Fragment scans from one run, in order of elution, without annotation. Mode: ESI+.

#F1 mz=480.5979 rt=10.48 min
```
172.1661	76.4
195.1195	81.9
198.8961	85.5
243.2933	89.1
243.9301	100.0
265.9688	76.4
353.7967	90.9
441.2971	78.2
455.3095	100.0
478.2957	94.6
```

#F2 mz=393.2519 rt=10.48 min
```
158.9740	76.1
161.1458	80.3
188.9011	63.4
189.0816	54.9
226.9499	62.0
284.2973	54.9
331.1856	60.6
391.1128	56.4
391.2071	100.0
391.2675	53.5
```

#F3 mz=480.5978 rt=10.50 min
```
184.8872	74.1
213.1340	50.8
228.2363	58.6
243.9478	45.7
257.2599	68.9
311.2986	51.7
371.1572	68.1
413.2109	55.2
424.4765	47.4
441.3061	100.0
```

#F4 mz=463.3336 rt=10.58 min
```
133.9867	28.1
158.9635	100.0
226.9517	42.8
242.2858	42.8
256.8918	26.7
389.7145	20.3
393.2133	32.3
402.0409	27.2
460.7832	23.0
461.3302	24.0
```

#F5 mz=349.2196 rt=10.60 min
```
143.9990	76.3
311.0353	84.7
335.4077	72.9
346.9575	100.0
347.1206	64.4
347.1775	71.2
347.2170	89.8
```

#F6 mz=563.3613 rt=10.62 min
```
226.9515	100.0
294.9399	33.2
362.9247	90.0
430.9148	73.7
435.2473	38.1
447.2133	45.3
461.2305	34.2
534.2773	38.1
535.2976	63.8
561.3333	43.5
```

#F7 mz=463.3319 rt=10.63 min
```
214.2158	67.6
226.9491	67.6
255.2163	64.8
308.9115	90.1
364.3708	74.6
393.2112	100.0
460.2871	81.7
460.3512	71.8
461.2762	98.6
461.7956	73.2
```

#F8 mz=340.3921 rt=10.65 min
```
89.0727	100.0
161.1155	87.5
207.1219	72.9
298.3182	85.4
301.0676	75.0
338.1011	58.3
338.3387	85.4
```

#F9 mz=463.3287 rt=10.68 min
```
184.8941	56.3
226.9516	100.0
227.9574	51.7
242.2802	75.9
253.0125	50.6
263.1857	64.4
359.8845	56.3
363.3473	51.7
365.2656	51.7
461.7846	59.8
```

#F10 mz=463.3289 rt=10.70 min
```
122.0534	48.4
149.0193	58.0
226.9490	83.8
226.9818	53.7
228.9259	50.5
242.2910	49.4
393.2100	100.0
419.3133	91.3
421.3546	55.9
428.2456	52.7
```

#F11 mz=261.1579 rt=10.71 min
```
188.9806	59.2
191.9965	59.2
218.1459	54.9
257.7793	53.5
259.0815	56.4
259.1237	54.9
259.1512	46.5
259.2788	100.0
```

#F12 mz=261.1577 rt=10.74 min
```
123.1019	78.9
171.9077	100.0
259.1154	98.1
259.1356	90.4
259.2702	88.5
```

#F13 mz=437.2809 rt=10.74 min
```
144.0729	69.0
184.8869	100.0
221.0388	81.7
247.1296	77.5
252.8754	95.8
320.8638	67.6
321.8727	62.0
404.2502	60.5
407.6826	57.8
435.4737	57.8
```

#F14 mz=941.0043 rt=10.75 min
```
158.9624	11.3
226.9521	43.5
242.9302	10.9
318.8757	10.7
362.9281	19.0
466.5346	13.3
522.5185	10.7
522.5966	100.0
523.5992	57.1
634.8796	14.5
```

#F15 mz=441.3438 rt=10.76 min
```
199.0868	60.7
226.9523	97.2
306.8926	60.7
315.1573	78.5
318.0941	68.2
371.1589	100.0
438.2413	59.8
438.5075	62.6
439.2426	65.4
439.5045	84.1
```

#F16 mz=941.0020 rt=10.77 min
```
226.9499	34.6
265.9598	10.2
362.9283	14.6
430.9107	12.2
466.5309	10.9
498.8932	10.1
521.4771	12.9
522.5949	100.0
523.5956	31.4
524.6061	10.2
```

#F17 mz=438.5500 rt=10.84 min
```
122.1038	100.0
180.1107	73.8
211.1281	80.4
277.7353	85.3
315.1801	78.7
330.1111	72.2
336.0897	90.2
351.1740	67.2
371.1729	90.2
406.2377	90.2
```

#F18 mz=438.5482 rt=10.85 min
```
167.0396	81.7
232.9778	75.0
253.8764	78.4
315.1091	73.3
315.1550	73.3
327.8185	75.0
366.7338	91.7
371.1643	98.3
375.0045	100.0
436.5082	85.0
```

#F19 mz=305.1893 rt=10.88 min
```
141.9308	71.0
156.0851	75.8
237.1056	56.5
238.9079	87.1
241.0475	92.0
247.1260	64.5
296.0189	100.0
303.1035	64.5
303.1333	62.9
```

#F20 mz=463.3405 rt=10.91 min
```
149.0235	51.4
157.1537	46.8
158.9642	82.0
186.8848	40.5
226.9516	100.0
229.0092	38.7
242.9734	43.2
257.9321	42.3
297.2187	44.1
419.3045	46.8
```

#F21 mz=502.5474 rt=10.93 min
```
207.0978	100.0
209.1113	38.7
282.2706	37.2
319.2240	51.1
320.8560	41.6
362.9301	44.5
437.2317	59.8
438.2272	43.8
466.3237	37.2
500.5155	58.4
```

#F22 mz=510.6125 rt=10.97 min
```
254.2832	41.8
282.3075	26.1
318.8050	16.8
324.3618	17.4
441.2961	22.8
507.3253	29.7
507.7998	39.1
508.3330	19.2
508.5798	100.0
508.6777	18.9
```

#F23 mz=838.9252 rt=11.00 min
```
158.9660	13.7
226.9504	100.0
227.9542	10.5
362.9310	15.4
430.9143	20.1
566.8918	27.0
567.9017	11.6
634.4243	12.4
634.8779	20.3
702.8662	19.3
```

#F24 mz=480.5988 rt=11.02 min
```
165.9689	29.2
234.9873	32.2
242.2856	28.1
254.1494	27.5
256.2595	57.3
259.2960	29.2
439.4116	28.6
441.2958	100.0
442.2941	47.3
478.1428	29.8
```

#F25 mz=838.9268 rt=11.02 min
```
158.9654	37.3
226.9496	100.0
265.9549	16.0
294.9480	16.2
362.9285	12.3
430.9123	31.0
498.9053	18.5
566.8907	36.7
702.8526	19.8
735.4709	12.5
```

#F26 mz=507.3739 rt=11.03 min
```
171.0113	68.5
254.2909	79.5
282.3110	91.8
300.1531	74.0
348.7835	67.1
437.2279	89.1
439.1462	69.9
503.8190	69.9
505.3310	100.0
505.4336	78.1
```

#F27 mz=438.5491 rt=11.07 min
```
214.2514	94.1
216.9222	68.7
223.1272	73.1
242.2880	100.0
270.3232	70.2
284.3113	73.1
312.1775	74.6
371.1565	82.1
399.2529	73.1
403.0356	82.1
```

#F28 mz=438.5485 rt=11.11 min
```
184.8918	30.7
191.1041	26.5
233.9330	28.3
240.2733	24.7
242.2832	53.0
333.3843	25.9
371.1674	100.0
402.7594	30.1
429.4482	25.3
434.1006	26.5
```

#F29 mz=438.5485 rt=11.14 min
```
100.0728	43.0
116.1075	44.9
172.1089	43.9
214.2496	100.0
223.1362	55.1
242.2903	57.0
251.2360	47.7
270.3132	67.3
289.0387	45.8
371.1631	84.1
```

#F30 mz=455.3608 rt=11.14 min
```
200.2037	32.5
252.8778	20.1
282.3180	17.8
313.0886	19.4
320.8624	25.2
339.1726	18.2
452.4858	100.0
453.2487	16.7
453.2953	18.6
453.4832	73.2
```

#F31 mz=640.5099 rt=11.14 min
```
254.2925	72.8
261.1501	60.5
284.2675	63.0
337.1305	66.7
401.9394	71.6
520.6058	71.6
569.3502	82.7
603.4562	63.0
637.3991	100.0
637.4472	65.4
```

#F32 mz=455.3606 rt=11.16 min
```
158.9644	10.7
184.8904	18.5
229.2345	11.8
252.8683	12.5
413.2614	15.4
452.4803	100.0
452.8206	10.9
453.2159	11.2
453.2712	10.9
453.4867	56.9
```

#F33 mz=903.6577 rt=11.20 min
```
226.9468	100.0
294.9368	14.4
349.2367	10.6
360.8802	15.0
362.9282	33.8
430.2437	10.9
430.9106	13.2
634.8719	16.5
770.8480	10.6
901.5552	11.5
```

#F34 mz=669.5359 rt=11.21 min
```
129.9841	24.3
158.9589	48.6
226.9494	100.0
227.9378	23.9
265.9603	23.9
362.9245	54.6
430.9071	58.7
498.8990	39.0
541.3163	25.7
667.4004	28.9
```

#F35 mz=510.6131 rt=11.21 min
```
175.0104	17.0
226.9517	29.3
254.2785	24.4
286.3093	22.2
441.2900	17.4
507.3222	29.6
507.7982	31.5
508.3095	18.6
508.5426	94.8
508.5777	100.0
```

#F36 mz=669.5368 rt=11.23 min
```
158.9616	76.7
226.9463	100.0
265.9580	75.8
362.9191	52.5
430.9088	71.7
498.8961	50.5
640.4316	54.5
666.6480	68.7
667.4095	93.9
667.4670	75.8
```

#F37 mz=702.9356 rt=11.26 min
```
158.9646	16.5
226.9505	64.5
294.9351	14.9
362.9258	16.9
430.9150	100.0
499.9196	15.3
566.8878	28.2
636.4220	26.4
669.4731	17.5
701.4049	20.8
```

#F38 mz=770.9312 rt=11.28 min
```
158.9632	16.6
226.9511	100.0
362.9270	15.4
430.9113	26.6
498.8972	36.5
566.8918	21.7
592.5353	22.9
593.5242	18.8
702.8629	17.0
768.5571	36.1
```

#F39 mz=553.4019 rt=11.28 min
```
282.3120	9.1
441.2153	9.9
442.2197	8.2
497.2798	100.0
498.2845	28.6
499.2871	6.7
508.5445	23.9
550.6335	16.9
551.3580	23.6
551.6274	7.8
```

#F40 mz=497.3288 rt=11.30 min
```
158.9644	12.3
226.9498	77.9
227.9561	10.7
294.9337	11.3
362.9261	21.5
452.4813	28.3
455.3056	25.5
494.5651	100.0
495.3000	13.1
495.5688	85.7
```

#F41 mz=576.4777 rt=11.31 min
```
251.0487	18.6
307.1071	41.7
308.1064	14.3
363.1709	79.6
364.1721	26.3
419.2264	23.6
475.2960	57.3
476.2979	20.1
520.3546	100.0
521.3564	29.5
```

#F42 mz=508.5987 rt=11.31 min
```
226.9517	60.4
254.2862	71.4
255.2839	86.8
284.2886	57.2
373.1619	57.2
438.2435	55.0
439.2790	53.9
469.3281	100.0
497.3102	55.0
506.5379	69.2
```

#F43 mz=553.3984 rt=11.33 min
```
158.9640	10.9
441.2116	12.2
497.2770	100.0
498.2821	26.9
508.5404	17.5
509.5433	10.2
550.6235	12.2
551.3537	28.3
551.4794	10.3
551.6270	11.7
```

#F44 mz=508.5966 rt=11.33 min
```
155.0679	56.4
254.2852	60.0
256.2610	100.0
257.2633	68.1
258.2760	60.9
270.3232	50.0
282.3204	55.5
312.3180	76.3
437.2206	48.2
506.5247	59.1
```

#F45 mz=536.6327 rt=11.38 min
```
226.9579	32.3
254.2941	30.4
284.2970	100.0
284.3304	41.6
336.9280	36.6
438.5039	31.1
461.2630	35.4
520.5953	37.9
533.3942	30.4
534.5557	47.8
```

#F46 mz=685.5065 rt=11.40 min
```
158.9686	10.1
172.1199	9.8
184.8889	10.3
226.9512	14.7
413.2285	11.7
447.9019	9.9
503.4814	9.6
620.4029	9.6
679.4086	8.7
683.4335	100.0
```

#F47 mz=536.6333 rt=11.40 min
```
152.9886	45.3
227.2071	53.8
265.9613	47.2
284.2971	100.0
368.6704	46.2
404.9245	50.9
453.7805	70.7
469.3235	58.5
520.5620	66.0
534.3745	53.8
```

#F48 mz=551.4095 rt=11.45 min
```
127.0304	10.2
412.0757	10.0
463.9251	11.1
481.2562	9.8
508.5434	100.0
509.5421	26.0
510.5584	10.2
532.5764	13.5
549.3417	10.9
549.8687	11.1
```

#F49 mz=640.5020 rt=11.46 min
```
129.9926	33.1
177.1083	40.9
233.0151	42.3
401.9316	32.4
436.9714	36.6
597.4441	35.9
624.3690	33.8
637.3770	33.1
637.4243	100.0
638.5251	53.5
```

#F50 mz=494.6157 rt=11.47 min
```
158.9619	78.5
163.1760	26.7
187.1466	24.6
226.9518	100.0
270.3096	50.4
362.9292	47.0
455.3116	52.6
465.7996	26.3
492.2834	30.6
492.5479	42.7
```

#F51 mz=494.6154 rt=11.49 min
```
158.9626	20.1
226.9506	100.0
270.3148	15.6
271.3253	9.5
330.6685	9.2
362.9391	13.0
447.3383	9.5
455.3099	9.9
492.3278	18.5
492.5479	12.5
```

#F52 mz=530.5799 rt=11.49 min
```
158.9608	92.4
226.9489	100.0
227.9631	28.3
263.1627	28.3
280.2986	27.7
325.0613	34.6
338.1070	26.4
505.3978	33.3
528.2931	27.7
528.5465	77.4
```

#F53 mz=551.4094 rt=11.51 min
```
228.2306	7.5
256.3055	7.5
315.1487	8.3
493.5534	7.6
508.5433	100.0
509.5430	64.5
509.7829	7.5
510.5478	8.6
548.2936	7.6
548.8419	7.6
```

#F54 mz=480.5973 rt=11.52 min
```
162.1004	50.6
209.0347	57.5
254.1473	65.5
330.6694	51.7
347.2555	68.9
414.2852	52.9
441.2918	100.0
442.3031	66.7
444.2409	50.6
478.5321	49.4
```

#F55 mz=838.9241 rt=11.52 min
```
158.9647	19.7
226.9514	100.0
294.9408	15.2
362.9243	45.0
430.9177	36.7
435.8122	13.2
566.8809	30.4
634.8737	13.4
702.8608	29.5
769.0823	12.8
```

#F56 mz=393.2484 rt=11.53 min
```
128.1141	32.9
158.9626	60.1
194.1265	25.9
202.0021	36.1
205.0742	30.4
226.9473	100.0
271.0803	27.2
329.1291	27.2
329.2162	38.0
391.2831	25.9
```

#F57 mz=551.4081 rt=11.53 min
```
226.9523	14.8
232.1293	9.0
256.2607	14.4
270.3141	15.0
402.7929	9.0
508.5413	100.0
509.5452	45.0
510.5480	9.3
548.3489	13.4
549.3954	10.7
```

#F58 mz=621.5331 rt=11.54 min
```
211.0567	81.3
226.9501	94.7
230.0359	100.0
311.2950	76.8
477.3548	55.4
478.3690	54.5
493.3608	64.3
537.2997	64.3
603.4673	54.5
619.4287	97.4
```

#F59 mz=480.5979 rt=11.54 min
```
107.9613	54.7
148.8594	47.4
161.1795	47.4
226.9524	51.6
256.3102	54.7
286.3124	51.6
411.2207	48.4
441.2970	98.9
477.4889	100.0
478.2879	48.4
```

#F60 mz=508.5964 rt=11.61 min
```
226.9508	24.0
254.2815	26.8
256.2639	100.0
257.2668	23.4
284.2947	99.1
285.2967	41.8
354.3727	20.0
437.2328	24.0
469.3292	19.3
506.3390	18.7
```

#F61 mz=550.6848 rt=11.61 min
```
232.1271	6.6
252.2640	6.2
256.2580	8.7
282.3158	10.1
284.2944	6.0
482.2656	7.4
508.5444	100.0
509.5496	36.0
547.8575	5.7
548.4679	6.4
```

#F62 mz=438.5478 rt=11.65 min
```
158.9618	61.5
182.1925	67.9
223.1572	61.5
226.9523	100.0
254.8741	60.2
284.2915	96.2
315.1597	61.5
395.0453	71.8
399.7903	79.4
435.3963	60.2
```

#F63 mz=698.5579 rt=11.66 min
```
158.9668	36.4
226.9514	100.0
311.2917	24.4
362.9240	26.0
430.9149	59.2
498.8936	37.2
566.8870	53.2
634.8882	25.6
694.4718	22.8
696.6486	26.8
```

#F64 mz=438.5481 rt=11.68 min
```
165.0123	33.6
226.9522	100.0
261.1371	44.8
261.8032	43.2
265.9575	35.2
271.3167	44.8
371.1617	56.8
403.3650	51.2
405.4381	34.4
436.3847	40.8
```

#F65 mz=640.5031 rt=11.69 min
```
130.1565	44.3
183.0617	48.5
283.2631	100.0
430.9245	45.4
440.8691	78.4
474.9437	52.6
559.5639	65.0
569.3054	72.2
569.3419	45.4
569.4464	45.4
```

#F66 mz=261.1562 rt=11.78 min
```
133.0757	81.7
188.9829	73.5
190.9854	87.8
241.2671	100.0
259.0799	91.9
```

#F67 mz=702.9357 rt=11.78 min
```
158.9630	28.8
226.9481	71.4
362.9231	34.7
430.9078	100.0
498.8973	29.3
634.4088	27.8
698.9824	17.1
699.4819	47.8
699.9918	21.6
701.3936	33.0
```

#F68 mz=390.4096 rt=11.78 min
```
158.9627	92.7
184.8851	65.5
239.8503	100.0
252.9606	70.9
280.9212	80.0
311.1786	70.9
320.9542	67.3
321.9569	78.2
371.2156	92.7
388.2300	100.0
```

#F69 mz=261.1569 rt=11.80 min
```
47.9017	63.6
174.1097	100.0
183.8672	83.6
188.9877	74.5
192.9937	87.2
209.1409	69.1
213.8789	72.7
258.2818	76.3
259.0802	90.9
259.1161	83.6
```

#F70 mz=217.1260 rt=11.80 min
```
120.0369	63.4
201.1090	44.6
215.0914	48.5
215.1214	100.0
```

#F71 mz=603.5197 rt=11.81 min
```
108.0781	91.7
158.9663	51.5
226.9477	100.0
282.3151	56.7
330.8861	59.8
340.9679	46.4
401.9375	79.4
561.5600	46.4
601.3923	63.9
601.5618	76.3
```

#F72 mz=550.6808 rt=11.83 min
```
226.9581	4.6
256.2649	5.5
270.3107	5.6
283.3147	5.9
452.4961	5.6
465.2469	6.6
481.2597	13.1
482.5194	4.7
508.5439	100.0
509.5458	26.8
```

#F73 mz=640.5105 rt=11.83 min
```
158.9622	81.5
226.9500	72.8
283.2623	78.3
569.3062	58.7
637.4199	100.0
637.5477	78.3
638.2034	62.0
638.3895	60.9
638.5079	69.6
638.6819	73.9
```

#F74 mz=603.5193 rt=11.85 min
```
158.9621	63.8
226.9490	100.0
265.9602	45.7
269.7319	49.7
284.2975	47.0
291.1880	43.0
362.9207	65.8
401.9351	57.1
469.9232	51.7
601.4976	59.8
```

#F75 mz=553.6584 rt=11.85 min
```
241.2623	5.0
256.2661	11.5
296.2536	5.1
348.2648	5.0
508.5426	100.0
509.5473	49.0
510.5486	8.1
516.5078	6.0
550.6273	16.7
551.3552	24.6
```

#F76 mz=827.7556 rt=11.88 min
```
135.0027	26.3
226.9595	48.2
461.3535	30.3
463.3048	25.9
523.4712	27.2
533.3746	32.6
586.4428	25.9
601.3970	27.2
729.5666	100.0
823.5634	24.5
```

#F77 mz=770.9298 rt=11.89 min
```
158.9619	22.2
226.9510	100.0
294.9385	13.1
362.9234	32.2
430.9137	57.1
498.9010	63.5
566.8907	46.9
634.8753	33.1
635.8781	17.3
702.8655	13.3
```

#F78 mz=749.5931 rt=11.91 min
```
158.9622	36.9
226.9531	67.8
362.9227	25.7
430.9078	30.0
495.2899	100.0
497.2972	41.2
709.3764	50.6
746.8439	44.2
747.5249	36.5
747.8399	30.0
```

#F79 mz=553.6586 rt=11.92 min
```
255.2847	10.0
268.3026	13.3
352.8934	11.9
420.8698	10.0
508.5465	100.0
509.5468	48.3
550.6288	25.5
551.3518	28.8
551.6340	15.4
551.8339	15.1
```

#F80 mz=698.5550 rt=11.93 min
```
158.9619	27.7
225.1213	11.1
226.9510	100.0
299.0145	9.5
311.2921	27.3
362.9183	32.9
430.9096	69.1
498.8944	18.8
566.8867	38.4
696.6318	16.8
```

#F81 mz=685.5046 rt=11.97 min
```
196.1005	10.3
226.9549	13.5
245.1235	10.1
430.9099	9.9
501.3857	10.1
614.3464	10.3
617.8834	10.9
621.4205	12.1
682.4998	11.1
683.4377	100.0
```

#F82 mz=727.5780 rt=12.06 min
```
120.0918	21.2
226.9496	40.9
320.8734	21.2
420.8920	29.5
592.8088	31.1
662.4579	27.3
664.4495	24.2
685.4383	100.0
686.4412	64.4
725.0304	43.2
```

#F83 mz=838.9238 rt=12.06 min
```
158.9615	21.0
226.9522	100.0
362.9279	43.2
430.9164	25.2
494.5617	11.3
498.9028	15.5
566.8889	48.2
634.8754	15.3
702.8628	24.5
771.4769	11.2
```

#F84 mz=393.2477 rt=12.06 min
```
155.0841	62.5
158.9628	83.0
167.0362	53.4
226.9536	100.0
268.2287	39.8
305.1590	48.9
325.0568	42.0
366.6843	47.7
368.8483	45.5
391.1849	48.9
```

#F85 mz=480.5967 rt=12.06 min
```
158.9619	69.6
226.2494	78.5
243.9388	100.0
254.2883	94.7
279.1559	85.7
343.1234	69.6
343.1530	92.8
438.4778	71.4
464.5188	76.8
478.3693	80.3
```

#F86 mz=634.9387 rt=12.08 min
```
158.9631	40.3
226.9502	100.0
294.9347	15.3
362.9272	40.6
430.9131	73.1
431.9214	16.3
498.9018	21.7
566.8928	15.1
632.4282	12.9
633.4008	12.3
```

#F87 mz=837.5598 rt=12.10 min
```
158.9639	20.9
226.9497	100.0
362.9254	26.5
430.9095	20.4
498.9084	12.0
566.8921	43.5
634.8950	13.8
702.8593	23.8
833.6826	11.1
837.5632	11.9
```

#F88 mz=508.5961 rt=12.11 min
```
144.0788	57.4
200.9772	58.5
227.1268	53.2
256.2615	69.1
256.2947	73.4
257.2711	51.1
284.2960	95.8
299.3249	53.2
371.1583	74.5
506.5248	100.0
```

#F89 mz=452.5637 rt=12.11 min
```
180.9810	67.9
256.2910	83.0
258.2733	71.7
289.8700	83.0
351.8219	100.0
368.2132	66.0
385.1773	83.0
415.7134	67.9
436.4702	84.9
450.3199	67.9
```

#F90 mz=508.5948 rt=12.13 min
```
226.9491	37.5
256.2659	100.0
265.9905	40.6
284.2927	53.1
295.1802	32.5
371.1643	31.2
437.2339	41.9
497.3975	31.2
505.3086	33.7
505.4145	33.7
```

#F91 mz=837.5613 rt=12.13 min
```
158.9645	20.6
226.9508	100.0
362.9274	17.9
430.9073	18.5
430.9202	13.5
498.9016	13.6
563.4699	13.5
566.8914	20.8
702.8697	12.5
833.6675	13.6
```

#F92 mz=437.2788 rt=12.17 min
```
134.9979	68.4
167.0094	100.0
172.1171	64.5
216.9225	63.1
233.0031	59.2
251.0424	60.5
252.8700	72.4
371.1577	75.0
434.3754	61.8
435.1638	71.0
```

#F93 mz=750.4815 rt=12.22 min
```
158.9635	4.5
226.9521	10.5
653.3250	4.4
695.3530	4.5
709.3801	100.0
710.3853	25.9
711.3751	63.0
712.3799	20.7
746.8417	7.4
747.8507	4.5
```

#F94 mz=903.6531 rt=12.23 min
```
226.9498	100.0
498.9007	21.5
634.8768	22.8
661.3079	24.6
702.8683	22.8
837.4653	30.6
839.4915	46.6
840.5001	19.3
886.5547	21.5
901.6099	16.6
```

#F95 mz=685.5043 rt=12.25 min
```
226.9494	30.9
277.1334	14.1
331.1767	21.2
359.0250	14.1
413.9171	15.2
665.4500	17.0
681.7615	14.4
682.4405	14.4
682.8896	17.5
683.4318	100.0
```

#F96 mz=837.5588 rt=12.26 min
```
158.9645	21.4
173.0791	41.4
226.9494	100.0
362.9226	18.8
498.8997	30.0
566.8889	31.6
583.2526	17.3
702.8588	17.7
770.8577	16.6
833.6841	24.7
```

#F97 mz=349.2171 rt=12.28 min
```
160.1376	45.8
216.9199	43.4
259.0185	53.0
283.0184	59.0
346.1403	45.8
346.1921	44.6
347.1737	100.0
347.2604	57.8
```

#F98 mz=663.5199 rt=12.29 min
```
226.9509	42.3
304.2661	28.3
383.1432	30.5
430.9108	36.0
439.2028	100.0
495.2617	100.0
496.2635	39.5
497.2735	28.6
607.3961	49.1
608.3951	27.2
```

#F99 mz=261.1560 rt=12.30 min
```
88.9230	96.2
185.0896	98.1
191.9783	84.6
215.0659	100.0
259.0157	76.9
259.1135	69.2
259.1887	69.2
259.2848	67.3
```

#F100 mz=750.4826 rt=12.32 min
```
685.4344	12.3
686.4360	6.2
693.3483	3.4
709.3802	100.0
710.3839	51.4
711.3795	45.5
712.3809	19.2
713.3842	4.7
```

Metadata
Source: Cyanobacteria
Mass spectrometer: maXis
Preparation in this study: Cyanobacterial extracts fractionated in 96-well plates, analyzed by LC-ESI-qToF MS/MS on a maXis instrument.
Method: LC-ESI-qToF MS/MS, maXis
Title: Cyanobacteria
Accession: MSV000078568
